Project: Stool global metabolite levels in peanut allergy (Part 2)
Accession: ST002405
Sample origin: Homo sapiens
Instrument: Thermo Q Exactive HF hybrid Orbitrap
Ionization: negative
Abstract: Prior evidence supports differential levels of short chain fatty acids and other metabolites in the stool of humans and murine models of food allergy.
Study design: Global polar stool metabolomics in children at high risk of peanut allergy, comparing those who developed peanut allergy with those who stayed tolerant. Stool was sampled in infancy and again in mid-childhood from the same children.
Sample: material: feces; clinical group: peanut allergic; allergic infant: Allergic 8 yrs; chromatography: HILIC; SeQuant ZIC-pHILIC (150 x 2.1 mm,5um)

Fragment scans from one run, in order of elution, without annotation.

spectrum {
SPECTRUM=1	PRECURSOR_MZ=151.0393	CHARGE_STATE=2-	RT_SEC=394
m/z,интенсивность
65.038,0.161
70.689,0.052
77.936,0.055
79.054,0.058
80.759,0.050
81.033,0.056
83.049,0.067
93.034,0.937
95.049,0.159
107.049,1.000
108.020,0.073
109.028,0.146
111.044,0.142
121.029,0.750
133.764,0.058
136.015,0.154
151.039,0.201
156.020,0.059
}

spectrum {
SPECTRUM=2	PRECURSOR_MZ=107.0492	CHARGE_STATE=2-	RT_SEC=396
m/z,интенсивность
50.211,0.010
57.631,0.009
58.271,0.009
65.039,0.123
67.017,0.011
70.583,0.010
74.026,0.008
77.685,0.010
79.054,0.081
83.997,0.010
84.152,0.010
86.362,0.014
87.951,0.009
91.596,0.009
101.370,0.011
107.049,1.000
}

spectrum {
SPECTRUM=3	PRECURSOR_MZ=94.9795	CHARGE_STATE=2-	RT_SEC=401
m/z,интенсивность
76.969,1.000
94.980,0.419
}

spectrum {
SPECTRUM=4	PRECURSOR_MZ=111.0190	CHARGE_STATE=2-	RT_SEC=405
m/z,интенсивность
58.932,0.017
64.412,0.017
71.028,0.016
74.011,0.016
74.015,0.021
77.349,0.020
80.737,0.016
80.821,0.016
84.445,0.016
86.357,0.018
88.355,0.016
88.430,0.020
92.777,0.015
96.220,0.020
97.084,0.017
107.875,0.016
111.019,1.000
119.563,0.018
}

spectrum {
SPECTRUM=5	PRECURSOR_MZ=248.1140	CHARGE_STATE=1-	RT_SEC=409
m/z,интенсивность
73.028,0.015
101.023,0.137
116.071,1.000
158.082,0.037
188.093,0.087
212.092,0.013
248.113,0.016
}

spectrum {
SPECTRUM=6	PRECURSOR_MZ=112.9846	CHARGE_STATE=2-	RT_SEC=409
m/z,интенсивность
64.412,0.012
68.995,1.000
77.941,0.010
79.849,0.012
83.482,0.011
87.451,0.011
96.221,0.013
101.004,0.010
107.876,0.012
112.985,0.057
}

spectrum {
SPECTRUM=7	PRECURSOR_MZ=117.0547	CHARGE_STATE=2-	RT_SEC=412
m/z,интенсивность
58.940,0.018
71.049,1.000
73.065,0.023
76.647,0.015
76.651,0.016
79.994,0.014
80.101,0.016
80.174,0.014
83.723,0.015
83.779,0.019
83.784,0.020
86.366,0.016
97.029,0.021
99.044,0.151
101.374,0.015
115.039,0.092
117.055,0.607
134.223,0.014
}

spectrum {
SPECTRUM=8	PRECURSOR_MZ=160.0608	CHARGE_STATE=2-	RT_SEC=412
m/z,интенсивность
58.029,0.286
70.029,0.147
72.044,0.092
73.223,0.026
74.024,1.000
83.494,0.026
84.044,0.127
87.479,0.032
88.039,0.411
98.024,0.216
98.060,0.093
114.054,0.076
116.034,0.388
116.049,0.065
118.050,0.123
130.050,0.174
142.049,0.035
160.061,0.925
}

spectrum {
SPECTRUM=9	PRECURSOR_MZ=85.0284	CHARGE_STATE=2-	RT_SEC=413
m/z,интенсивность
55.018,1.000
57.033,0.723
62.231,0.089
63.038,0.094
64.412,0.127
65.262,0.086
70.694,0.101
70.730,0.102
70.747,0.098
70.828,0.107
73.855,0.121
76.870,0.122
77.080,0.114
77.103,0.135
80.322,0.154
85.028,0.871
88.009,0.101
101.642,0.115
}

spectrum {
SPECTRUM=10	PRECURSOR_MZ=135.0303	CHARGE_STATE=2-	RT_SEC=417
m/z,интенсивность
65.013,0.082
66.009,0.027
67.906,0.007
70.697,0.007
86.362,0.007
88.130,0.007
92.024,0.648
107.876,0.009
133.015,0.012
135.030,1.000
}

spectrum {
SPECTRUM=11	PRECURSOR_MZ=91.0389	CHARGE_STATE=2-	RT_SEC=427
m/z,интенсивность
58.005,0.043
59.013,0.678
59.966,0.118
71.013,0.049
72.992,0.061
74.990,1.000
75.961,0.043
76.570,0.010
89.023,0.057
91.039,0.035
93.000,0.692
}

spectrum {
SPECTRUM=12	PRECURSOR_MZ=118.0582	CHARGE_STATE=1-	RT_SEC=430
m/z,интенсивность
58.938,0.032
67.885,0.024
67.932,0.031
71.049,0.284
72.052,1.000
74.068,0.022
76.996,0.034
77.016,0.033
77.944,0.028
84.119,0.027
88.094,0.022
100.047,0.095
101.909,0.038
107.880,0.038
116.042,0.086
118.058,0.786
}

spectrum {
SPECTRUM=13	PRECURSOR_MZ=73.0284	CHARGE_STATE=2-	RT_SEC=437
m/z,интенсивность
55.150,0.007
55.353,0.007
58.935,0.007
62.735,0.006
73.028,1.000
76.603,0.010
76.657,0.009
77.942,0.011
80.122,0.007
83.779,0.008
83.785,0.010
87.725,0.007
89.753,0.006
}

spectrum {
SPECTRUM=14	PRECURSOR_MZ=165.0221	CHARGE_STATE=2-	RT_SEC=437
m/z,интенсивность
57.033,0.035
63.961,0.072
72.008,0.163
72.992,0.374
73.011,0.070
74.990,0.078
77.006,0.927
79.956,0.071
87.008,0.111
101.023,0.635
114.985,0.078
119.049,0.104
121.065,0.092
147.044,0.059
148.048,0.833
149.009,0.143
149.999,0.302
165.023,1.000
}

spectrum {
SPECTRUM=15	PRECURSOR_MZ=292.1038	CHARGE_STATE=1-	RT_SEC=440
m/z,интенсивность
55.018,0.018
58.029,0.027
83.013,0.070
89.023,1.000
101.023,0.024
130.087,0.204
140.034,0.021
142.050,0.162
202.071,0.032
202.108,0.049
292.102,0.028
}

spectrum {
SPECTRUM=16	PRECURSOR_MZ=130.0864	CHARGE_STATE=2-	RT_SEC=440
m/z,интенсивность
70.809,0.008
70.895,0.008
73.851,0.007
73.919,0.008
77.094,0.007
77.153,0.008
77.166,0.010
77.221,0.007
77.940,0.008
80.555,0.008
80.560,0.012
80.650,0.007
84.266,0.008
84.271,0.008
84.377,0.008
121.789,0.008
130.087,1.000
133.704,0.013
}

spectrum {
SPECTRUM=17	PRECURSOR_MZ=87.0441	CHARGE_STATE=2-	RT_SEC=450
m/z,интенсивность
53.397,0.013
70.825,0.015
70.829,0.020
70.845,0.017
70.970,0.015
73.888,0.016
73.929,0.015
73.979,0.014
80.609,0.019
84.307,0.015
84.362,0.016
87.044,1.000
96.227,0.013
97.087,0.014
102.273,0.013
}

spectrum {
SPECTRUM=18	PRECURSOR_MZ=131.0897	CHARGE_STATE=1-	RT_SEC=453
m/z,интенсивность
77.945,0.006
81.053,0.006
131.090,1.000
}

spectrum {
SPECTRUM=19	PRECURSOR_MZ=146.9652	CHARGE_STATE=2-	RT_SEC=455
m/z,интенсивность
61.987,1.000
64.416,0.018
70.695,0.020
76.783,0.016
76.813,0.022
80.265,0.021
83.932,0.019
83.954,0.019
87.872,0.019
92.106,0.024
96.225,0.016
96.570,0.018
96.589,0.016
106.818,0.017
107.876,0.016
121.787,0.018
134.215,0.028
156.550,0.016
}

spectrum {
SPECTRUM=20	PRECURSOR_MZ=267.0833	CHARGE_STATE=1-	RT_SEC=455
m/z,интенсивность
59.013,0.018
61.987,0.726
80.102,0.012
91.975,0.013
92.024,0.014
107.876,0.012
108.020,0.076
150.018,0.013
151.025,0.334
158.082,0.031
177.041,0.018
184.784,0.011
186.077,0.010
204.088,1.000
210.894,0.010
223.134,0.019
}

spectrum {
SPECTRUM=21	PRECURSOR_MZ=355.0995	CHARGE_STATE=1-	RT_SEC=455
m/z,интенсивность
55.018,0.016
58.029,0.031
61.987,0.263
83.013,0.076
89.023,1.000
140.035,0.013
142.050,0.231
202.072,0.096
292.104,0.388
300.326,0.017
}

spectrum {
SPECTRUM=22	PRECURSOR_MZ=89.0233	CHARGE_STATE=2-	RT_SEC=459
m/z,интенсивность
59.013,0.040
71.012,0.033
71.041,0.010
74.095,0.009
74.287,0.007
77.298,0.008
77.302,0.009
77.307,0.010
77.317,0.008
77.353,0.011
77.370,0.010
77.937,0.014
84.605,0.008
87.007,0.012
89.023,1.000
96.222,0.010
99.906,0.007
105.682,0.008
}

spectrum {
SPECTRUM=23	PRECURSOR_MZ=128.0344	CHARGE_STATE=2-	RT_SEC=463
m/z,интенсивность
82.028,0.015
128.035,1.000
}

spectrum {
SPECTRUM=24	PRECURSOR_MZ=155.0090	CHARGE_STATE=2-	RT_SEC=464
m/z,интенсивность
111.019,1.000
155.009,0.036
}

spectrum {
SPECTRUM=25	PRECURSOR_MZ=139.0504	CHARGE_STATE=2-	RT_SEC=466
m/z,интенсивность
80.037,0.357
93.045,0.020
95.061,1.000
121.040,0.417
139.051,0.861
}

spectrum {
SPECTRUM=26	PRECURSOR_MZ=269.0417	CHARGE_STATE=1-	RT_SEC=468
m/z,интенсивность
61.987,1.000
162.055,0.039
206.046,0.150
}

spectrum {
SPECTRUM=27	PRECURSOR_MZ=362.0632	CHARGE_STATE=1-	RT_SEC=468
m/z,интенсивность
111.019,0.678
155.009,1.000
}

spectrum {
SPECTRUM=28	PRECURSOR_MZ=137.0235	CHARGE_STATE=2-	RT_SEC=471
m/z,интенсивность
93.034,1.000
137.024,0.265
}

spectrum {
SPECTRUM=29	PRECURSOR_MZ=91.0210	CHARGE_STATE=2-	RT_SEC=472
m/z,интенсивность
58.928,0.010
59.013,0.189
59.966,0.118
71.013,0.011
74.990,1.000
75.961,0.049
91.021,0.179
93.000,0.709
}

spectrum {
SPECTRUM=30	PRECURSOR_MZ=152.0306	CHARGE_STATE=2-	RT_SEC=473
m/z,интенсивность
59.013,0.243
73.913,0.013
77.131,0.011
79.956,0.151
80.628,0.012
92.524,0.010
95.951,0.015
96.959,1.000
108.045,0.103
133.760,0.012
152.033,0.045
156.015,0.017
245.049,0.254
246.052,0.013
300.327,0.014
}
